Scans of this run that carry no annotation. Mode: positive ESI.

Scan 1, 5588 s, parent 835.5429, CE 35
mass_to_charge <- c(313.2597, 314.3529, 335.3961, 540.2874, 561.2487, 573.3291, 574.5098, 592.3681, 800.5485, 818.2059)
abundance <- c(24, 36, 36, 36, 21, 19, 87, 54, 49, 100)

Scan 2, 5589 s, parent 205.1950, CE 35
mass_to_charge <- c(81.0220, 94.9251, 107.0689, 108.9328, 121.0679, 123.0607, 135.0839, 149.0609, 163.0874, 177.0186)
abundance <- c(7, 33, 11, 42, 34, 19, 50, 100, 22, 4)

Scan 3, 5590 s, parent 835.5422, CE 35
mass_to_charge <- c(313.2991, 540.3370, 561.1620, 574.5739, 591.7789, 592.4747, 782.4495, 800.5208, 817.6979, 818.4028)
abundance <- c(33, 28, 19, 51, 20, 65, 21, 48, 26, 100)

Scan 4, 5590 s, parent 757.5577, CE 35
mass_to_charge <- c(256.1674, 287.0718, 298.2035, 440.5052, 461.8176, 594.2711, 645.2540, 645.9180, 658.1448, 739.3093)
abundance <- c(23, 27, 32, 27, 25, 27, 42, 28, 27, 100)

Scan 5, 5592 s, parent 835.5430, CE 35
mass_to_charge <- c(313.2760, 314.3234, 335.2905, 540.2542, 574.6069, 591.6588, 592.4964, 800.0687, 817.7222, 818.3397)
abundance <- c(40, 26, 28, 38, 100, 24, 93, 28, 25, 78)

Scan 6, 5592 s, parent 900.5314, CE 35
mass_to_charge <- c(281.0185, 470.5707, 703.7474, 766.4879, 801.3312, 810.1523, 839.9797, 856.3326, 882.7942, 883.4070)
abundance <- c(21, 20, 21, 30, 25, 41, 23, 24, 23, 100)

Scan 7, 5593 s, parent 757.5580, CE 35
mass_to_charge <- c(477.7543, 496.7773, 547.3841, 595.1537, 616.5019, 645.5429, 676.6584, 713.6735, 739.6772, 740.5474)
abundance <- c(59, 50, 48, 56, 67, 59, 63, 64, 70, 100)

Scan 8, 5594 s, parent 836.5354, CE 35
mass_to_charge <- c(313.3703, 314.3696, 337.3274, 541.2353, 565.3663, 574.8107, 575.5866, 593.5399, 803.3898, 821.2952)
abundance <- c(76, 25, 49, 53, 23, 28, 98, 55, 36, 100)

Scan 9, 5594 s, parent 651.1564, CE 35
mass_to_charge <- c(271.0425, 433.0781, 475.0953, 519.2026, 565.1595, 632.4280)
abundance <- c(100, 6, 5, 68, 7, 2)

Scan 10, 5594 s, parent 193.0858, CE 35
mass_to_charge <- c(160.9982)
abundance <- c(100)

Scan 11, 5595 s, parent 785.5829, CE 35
mass_to_charge <- c(387.1931, 388.4308, 455.2700, 505.4717, 575.2693, 605.4431, 623.4846, 644.5140, 741.7056, 767.3847)
abundance <- c(11, 19, 4, 6, 4, 6, 21, 100, 8, 6)

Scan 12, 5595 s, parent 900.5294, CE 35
mass_to_charge <- c(391.0132, 477.4475, 503.3867, 720.4443, 731.2952, 766.3215, 792.4678, 839.1508, 864.3832, 882.5029)
abundance <- c(21, 30, 26, 25, 27, 100, 23, 34, 37, 43)

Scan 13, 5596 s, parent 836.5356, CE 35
mass_to_charge <- c(337.3870, 541.3635, 564.3039, 565.4086, 574.5257, 575.5925, 591.7950, 593.1786, 803.3347, 821.3660)
abundance <- c(28, 38, 20, 20, 22, 54, 22, 22, 33, 100)

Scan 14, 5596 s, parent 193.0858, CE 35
mass_to_charge <- c(160.9533)
abundance <- c(100)

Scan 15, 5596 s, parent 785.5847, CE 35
mass_to_charge <- c(387.4092, 497.1620, 576.4330, 623.5324, 644.4026, 645.3210, 687.5637, 711.6828, 742.3701, 767.5532)
abundance <- c(13, 3, 5, 11, 100, 4, 4, 3, 5, 5)

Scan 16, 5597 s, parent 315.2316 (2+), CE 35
mass_to_charge <- c(133.0347, 151.0717, 171.0898, 173.1150, 175.1272, 255.1119, 265.1826, 283.1799, 296.4449, 297.3323)
abundance <- c(10, 26, 6, 100, 93, 5, 11, 31, 26, 10)

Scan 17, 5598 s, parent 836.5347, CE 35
mass_to_charge <- c(313.3264, 335.3234, 541.2864, 563.2951, 573.4244, 591.3728, 783.6673, 801.4986, 818.1194, 819.3168)
abundance <- c(63, 42, 32, 23, 85, 75, 12, 40, 12, 100)

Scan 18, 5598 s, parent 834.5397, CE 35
mass_to_charge <- c(313.3477, 335.3269, 539.2581, 561.2866, 573.5320, 591.4494, 763.4413, 781.4357, 799.4368, 817.2079)
abundance <- c(43, 40, 29, 31, 74, 65, 10, 15, 38, 100)

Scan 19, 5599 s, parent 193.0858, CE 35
mass_to_charge <- c(160.9362)
abundance <- c(100)

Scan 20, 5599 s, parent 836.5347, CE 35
mass_to_charge <- c(313.3324, 314.3166, 337.3485, 541.3380, 565.2584, 574.6956, 575.5874, 593.4246, 803.2952, 821.2715)
abundance <- c(68, 24, 22, 37, 56, 24, 57, 44, 43, 100)

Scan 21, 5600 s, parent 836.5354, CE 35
mass_to_charge <- c(313.3239, 335.2902, 540.7053, 541.3951, 563.2537, 573.4973, 591.3347, 801.4991, 818.4966, 819.3409)
abundance <- c(56, 38, 13, 29, 36, 99, 85, 39, 26, 100)

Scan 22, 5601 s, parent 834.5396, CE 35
mass_to_charge <- c(313.3474, 335.3652, 539.3870, 561.3456, 573.3960, 591.2718, 781.3274, 799.4897, 816.7303, 817.3311)
abundance <- c(73, 48, 46, 28, 88, 92, 23, 64, 15, 100)

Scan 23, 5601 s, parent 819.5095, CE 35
mass_to_charge <- c(261.2353, 313.3808, 335.2544, 541.3434, 563.3920, 573.4219, 591.2875, 747.3340, 783.3815, 801.4973)
abundance <- c(7, 24, 12, 15, 16, 24, 100, 9, 8, 46)

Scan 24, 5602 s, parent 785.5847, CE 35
mass_to_charge <- c(319.2897, 387.4238, 388.1984, 504.5193, 623.3576, 644.4719, 655.4186, 687.6865, 742.1039, 767.3141)
abundance <- c(4, 15, 9, 3, 10, 100, 4, 3, 6, 7)

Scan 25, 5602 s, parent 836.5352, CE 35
mass_to_charge <- c(313.3000, 335.2959, 541.3281, 563.3448, 573.4759, 591.4085, 783.4945, 801.4531, 818.5031, 819.3632)
abundance <- c(59, 34, 46, 30, 95, 69, 22, 46, 21, 100)

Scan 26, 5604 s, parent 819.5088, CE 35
mass_to_charge <- c(261.3244, 313.3299, 335.3985, 541.3721, 563.2521, 573.4025, 591.2614, 765.5032, 783.3003, 801.3959)
abundance <- c(8, 31, 14, 25, 17, 30, 100, 9, 15, 55)

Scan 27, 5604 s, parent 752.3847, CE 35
mass_to_charge <- c(572.4061, 590.3071)
abundance <- c(23, 100)

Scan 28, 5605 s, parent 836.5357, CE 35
mass_to_charge <- c(313.3213, 314.3347, 335.3742, 336.2678, 542.2939, 573.6190, 574.6097, 592.2908, 802.4182, 820.3032)
abundance <- c(41, 38, 29, 25, 31, 28, 69, 82, 43, 100)

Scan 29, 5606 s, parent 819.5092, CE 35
mass_to_charge <- c(313.2931, 335.3750, 541.3512, 563.3547, 573.4461, 591.2736, 747.2124, 747.8130, 765.5282, 801.3749)
abundance <- c(25, 11, 20, 19, 26, 100, 7, 6, 7, 56)

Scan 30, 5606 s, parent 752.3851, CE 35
mass_to_charge <- c(572.2825, 588.4402, 589.6322, 590.3965)
abundance <- c(23, 2, 16, 100)

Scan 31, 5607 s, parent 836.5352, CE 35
mass_to_charge <- c(313.2831, 314.2708, 336.2870, 541.2877, 542.3765, 564.3845, 574.5698, 592.4608, 802.3928, 820.1453)
abundance <- c(32, 31, 17, 18, 24, 18, 61, 60, 43, 100)

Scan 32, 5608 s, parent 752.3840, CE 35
mass_to_charge <- c(572.3729, 590.2759)
abundance <- c(17, 100)

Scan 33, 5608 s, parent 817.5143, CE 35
mass_to_charge <- c(313.2813, 335.3497, 539.3102, 561.2734, 573.4193, 590.8149, 591.4529, 719.5042, 781.4760, 799.4144)
abundance <- c(15, 22, 25, 19, 38, 17, 100, 56, 15, 35)

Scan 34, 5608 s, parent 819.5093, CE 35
mass_to_charge <- c(313.3169, 542.2902, 564.2782, 574.5214, 591.8072, 592.5305, 748.3325, 761.4332, 784.4207, 802.4810)
abundance <- c(13, 17, 19, 32, 65, 96, 19, 100, 15, 73)

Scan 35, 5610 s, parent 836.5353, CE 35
mass_to_charge <- c(313.3345, 314.3001, 541.2648, 542.2343, 564.3322, 574.5589, 591.3224, 592.3526, 802.5193, 820.2892)
abundance <- c(47, 30, 18, 20, 23, 71, 26, 77, 45, 100)

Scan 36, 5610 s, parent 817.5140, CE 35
mass_to_charge <- c(313.2171, 335.3041, 491.4158, 539.3903, 561.3607, 573.5605, 591.4674, 719.3980, 745.3288, 799.3809)
abundance <- c(35, 22, 25, 26, 31, 33, 100, 69, 15, 55)

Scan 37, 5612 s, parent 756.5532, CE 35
mass_to_charge <- c(478.4990, 496.4014, 531.4861, 559.4572, 577.4186, 592.4637, 644.5887, 658.7447, 703.7273, 721.3088)
abundance <- c(40, 47, 50, 81, 90, 54, 100, 48, 43, 43)

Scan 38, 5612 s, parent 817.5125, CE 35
mass_to_charge <- c(313.3592, 335.2358, 491.4529, 539.2460, 561.3743, 573.0135, 591.4172, 719.4266, 781.3940, 799.4883)
abundance <- c(27, 15, 17, 31, 19, 15, 100, 98, 10, 48)

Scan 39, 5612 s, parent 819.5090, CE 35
mass_to_charge <- c(313.3435, 542.3225, 563.3621, 573.3861, 574.5447, 591.3019, 592.4543, 748.7071, 761.2818, 802.4884)
abundance <- c(16, 13, 7, 8, 13, 40, 100, 8, 70, 59)

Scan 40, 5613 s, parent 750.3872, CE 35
mass_to_charge <- c(570.5054, 588.2918)
abundance <- c(20, 100)

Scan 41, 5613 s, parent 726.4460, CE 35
mass_to_charge <- c(273.3114, 277.0502, 447.4194, 461.4354, 511.4943, 529.4423, 618.2876, 673.0761, 707.8878, 709.2507)
abundance <- c(8, 9, 8, 15, 19, 100, 11, 10, 14, 10)

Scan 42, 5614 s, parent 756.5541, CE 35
mass_to_charge <- c(335.4114, 496.3817, 500.3232, 559.4088, 577.6017, 615.5515, 643.7668, 644.6866, 657.7824, 738.1136)
abundance <- c(17, 29, 47, 100, 36, 14, 25, 30, 16, 42)

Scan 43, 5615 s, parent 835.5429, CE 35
mass_to_charge <- c(313.2147, 539.3878, 561.6877, 573.5938, 574.4297, 592.2584, 746.4288, 782.5153, 800.4453, 818.3635)
abundance <- c(45, 30, 17, 25, 85, 57, 16, 25, 31, 100)

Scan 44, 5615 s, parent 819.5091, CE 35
mass_to_charge <- c(314.3304, 563.1249, 574.6031, 591.9095, 592.5440, 748.3960, 761.3998, 766.3394, 784.5157, 802.4368)
abundance <- c(15, 10, 27, 52, 98, 13, 100, 10, 13, 41)

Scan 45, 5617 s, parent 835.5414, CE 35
mass_to_charge <- c(314.3734, 539.2930, 561.6302, 574.5344, 591.3897, 592.3502, 782.4494, 800.3528, 817.7057, 818.4150)
abundance <- c(26, 20, 22, 100, 25, 62, 20, 47, 20, 87)

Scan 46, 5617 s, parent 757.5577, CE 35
mass_to_charge <- c(286.9912, 313.0719, 352.4059, 498.9648, 560.1778, 578.4233, 600.5577, 645.4269, 711.6811, 739.5392)
abundance <- c(46, 20, 23, 21, 29, 21, 18, 20, 21, 100)

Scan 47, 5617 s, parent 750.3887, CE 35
mass_to_charge <- c(570.4349, 588.3438)
abundance <- c(27, 100)

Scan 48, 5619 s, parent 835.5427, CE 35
mass_to_charge <- c(313.2888, 314.2595, 335.2922, 336.3701, 574.3411, 591.6030, 592.3134, 800.4950, 817.5926, 818.4139)
abundance <- c(33, 19, 22, 19, 70, 17, 80, 26, 36, 100)

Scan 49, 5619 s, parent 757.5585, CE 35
mass_to_charge <- c(479.7750, 539.4156, 555.5634, 559.5135, 560.5397, 566.9517, 613.6302, 635.6462, 645.6390, 739.5109)
abundance <- c(29, 28, 24, 26, 30, 22, 24, 22, 43, 100)

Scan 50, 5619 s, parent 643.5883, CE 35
mass_to_charge <- c(345.3218, 383.2454, 387.4622, 397.3665, 513.3749, 606.7742, 607.4819, 608.2822, 615.4700, 625.5677)
abundance <- c(63, 47, 47, 83, 55, 49, 72, 71, 63, 100)

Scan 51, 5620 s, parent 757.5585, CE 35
mass_to_charge <- c(496.5739, 501.2811, 549.3120, 560.4422, 615.8812, 625.4732, 658.7885, 697.1660, 699.3782, 739.4393)
abundance <- c(26, 22, 24, 61, 32, 20, 17, 18, 21, 100)

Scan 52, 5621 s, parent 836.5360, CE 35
mass_to_charge <- c(313.3295, 337.2507, 541.2396, 564.5112, 575.6560, 592.5939, 593.4522, 785.3351, 803.3117, 821.2947)
abundance <- c(79, 29, 32, 38, 98, 26, 62, 38, 57, 100)

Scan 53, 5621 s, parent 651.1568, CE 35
mass_to_charge <- c(271.0929, 403.2198, 433.0453, 475.0705, 519.1357, 565.1877, 633.5276)
abundance <- c(100, 2, 6, 3, 79, 5, 4)

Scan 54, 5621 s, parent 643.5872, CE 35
mass_to_charge <- c(244.9488, 309.0009, 355.1599, 364.2607, 436.3828, 455.3544, 467.1984, 498.3358, 607.6201, 625.5311)
abundance <- c(41, 36, 50, 25, 26, 30, 36, 25, 41, 100)

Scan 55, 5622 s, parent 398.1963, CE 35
mass_to_charge <- c(135.0722, 212.0213, 221.1547, 271.0008, 300.2757, 367.1767, 370.2778, 379.3627, 380.3794, 381.2662)
abundance <- c(18, 17, 26, 15, 20, 33, 18, 44, 100, 55)

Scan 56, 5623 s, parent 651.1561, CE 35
mass_to_charge <- c(271.1480, 403.2047, 433.0995, 475.2365, 519.0812, 564.9451, 632.4909)
abundance <- c(100, 2, 7, 2, 62, 7, 3)

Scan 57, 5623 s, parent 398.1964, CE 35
mass_to_charge <- c(135.1501, 221.0089, 247.0764, 338.3924, 353.1726, 361.0244, 370.3382, 379.2154, 380.1881, 381.1459)
abundance <- c(20, 20, 44, 26, 24, 20, 23, 34, 100, 70)

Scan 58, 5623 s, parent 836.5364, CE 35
mass_to_charge <- c(313.3423, 314.2023, 337.3847, 541.2340, 565.3436, 575.5608, 593.1102, 785.3192, 803.3817, 821.2491)
abundance <- c(91, 20, 20, 34, 29, 70, 31, 20, 46, 100)

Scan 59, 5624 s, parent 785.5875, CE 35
mass_to_charge <- c(319.2048, 320.1892, 388.3214, 504.4154, 576.4642, 643.8441, 644.6453, 687.6220, 705.8378, 767.5093)
abundance <- c(4, 4, 11, 5, 3, 21, 100, 5, 4, 5)

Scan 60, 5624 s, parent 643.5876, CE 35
mass_to_charge <- c(307.0661, 444.7822, 501.0082, 527.5089, 555.4947, 569.3475, 583.4995, 597.3986, 625.1946, 626.0792)
abundance <- c(19, 42, 16, 19, 22, 40, 34, 14, 100, 18)

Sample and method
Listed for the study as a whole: Petroselinum crispum, blank sample
MS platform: LTQ-FT (Thermo Fisher Scientific)
Run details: treatment: greenhouse grown, 34S labeled; tissue: shoot; organism: Petroselinum crispum; cultivar: Paramount
Project: LC-MS analysis of parsley
